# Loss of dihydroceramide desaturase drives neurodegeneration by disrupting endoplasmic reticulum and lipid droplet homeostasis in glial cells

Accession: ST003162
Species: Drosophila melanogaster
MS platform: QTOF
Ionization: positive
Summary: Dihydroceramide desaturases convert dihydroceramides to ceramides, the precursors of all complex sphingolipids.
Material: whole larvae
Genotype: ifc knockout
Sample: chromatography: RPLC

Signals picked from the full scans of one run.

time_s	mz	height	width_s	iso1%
1081	355.242	2.0e3	45	-
1084	575.466	3.0e3	5	38
1085	549.415	1.4e3	37	-
1086	591.438	1.5e3	6	-
1086	732.553	8.6e3	8	42
1086	752.601	3.6e3	11	55
1086	110.009	1.4e3	42	-
1087	129.102	1.4e3	63	-
1087	730.618	1.7e3	11	53
1088	754.536	2.3e3	8	53
1088	656.475	1.6e3	13	-
1088	578.659	2.1e3	8	-
1090	578.490	8.5e3	7	41
1090	624.640	6.3e3	11	-
1090	598.588	2.7e3	6	50
1090	575.491	1.3e3	9	-
1090	641.655	5.4e3	6	54
1090	770.570	1.4e3	6	-
1090	1102.043	1.4e3	5	71
1091	627.640	4.0e3	6	51
1091	639.496	3.8e3	11	54
1091	656.582	2.8e3	6	52
1091	584.572	2.6e3	7	38
1091	490.425	2.0e3	13	-
1091	610.622	1.3e3	10	-
1092	593.419	7.6e3	7	39
1092	559.517	5.1e3	10	43
1092	642.566	1.9e3	6	-
1092	595.588	1.9e3	10	-
1093	625.643	3.2e3	10	-
1094	655.469	3.1e3	12	-
1094	634.540	2.5e3	11	-
1095	601.479	1.4e3	12	-
1096	878.586	1.6e3	7	53
1097	810.598	7.1e3	7	55
1098	815.635	2.2e3	9	51
1099	682.598	2.9e3	6	47
1099	668.583	1.9e3	6	44
1099	814.631	3.8e3	9	-
1100	123.090	2.3e3	46	-
1100	780.557	1.6e3	8	53
1101	758.569	4.8e3	9	-
1102	704.557	2.7e3	7	52
1102	64.006	1.5e3	60	-
1104	164.922	1.7e3	121	-
1104	146.165	1.4e3	117	-
1105	645.449	8.9e3	6	-
1106	708.613	2.3e3	6	53
1106	694.597	1.4e3	7	68
1106	818.591	2.4e3	6	69
1107	646.453	3.8e3	6	42
1108	425.214	2.5e3	103	-
1109	805.581	2.0e3	8	62
1109	579.437	1.8e3	5	-
1109	800.624	1.6e3	8	70
1109	82.913	1.3e3	85	-
1109	563.465	2.6e3	6	40
1110	815.634	2.2e3	8	46
1111	814.632	4.0e3	8	-
1112	730.572	2.7e3	7	52
1113	1072.307	1.3e3	4	101
1114	768.560	7.4e3	7	58
1115	792.555	6.4e3	9	48
1115	790.533	4.7e3	7	46
1115	1347.880	2.8e3	6	99
1116	778.589	8.2e3	7	55
1116	110.009	1.6e3	14	-
1116	1342.925	1.9e3	6	106
1117	668.619	2.6e3	7	59
1117	724.527	2.0e3	8	-
1117	285.242	1.3e3	5	-
1117	647.441	1.3e3	5	-
1117	549.488	5.8e3	6	58
1117	1155.971	3.7e3	5	85
1117	772.588	2.4e3	7	-
1117	657.468	2.3e3	6	47
1117	567.498	1.7e3	6	-
1118	313.274	1.9e3	6	-
1118	650.535	2.1e3	6	62
1118	403.233	1.3e3	25	-
1119	655.491	1.7e3	6	-
1120	671.465	1.3e3	5	-
1121	610.184	3.2e3	7	51
1122	1277.940	1.8e3	7	82
1123	612.182	1.3e3	5	-
1123	123.089	2.3e3	30	-
1123	683.485	1.8e3	7	-
1124	311.258	2.2e3	12	-
1124	576.514	1.5e3	8	-
1124	575.503	3.1e3	7	-
1124	694.634	2.4e3	5	45
1124	339.289	2.2e3	7	-
1124	64.006	1.4e3	20	-
1126	802.632	3.0e3	7	52
1126	288.922	2.0e3	113	-
1127	584.559	1.9e3	7	48
1128	606.543	3.0e3	7	38
1128	160.180	2.1e3	7	-
1129	794.567	1.7e3	8	57
1129	796.626	1.4e3	5	53
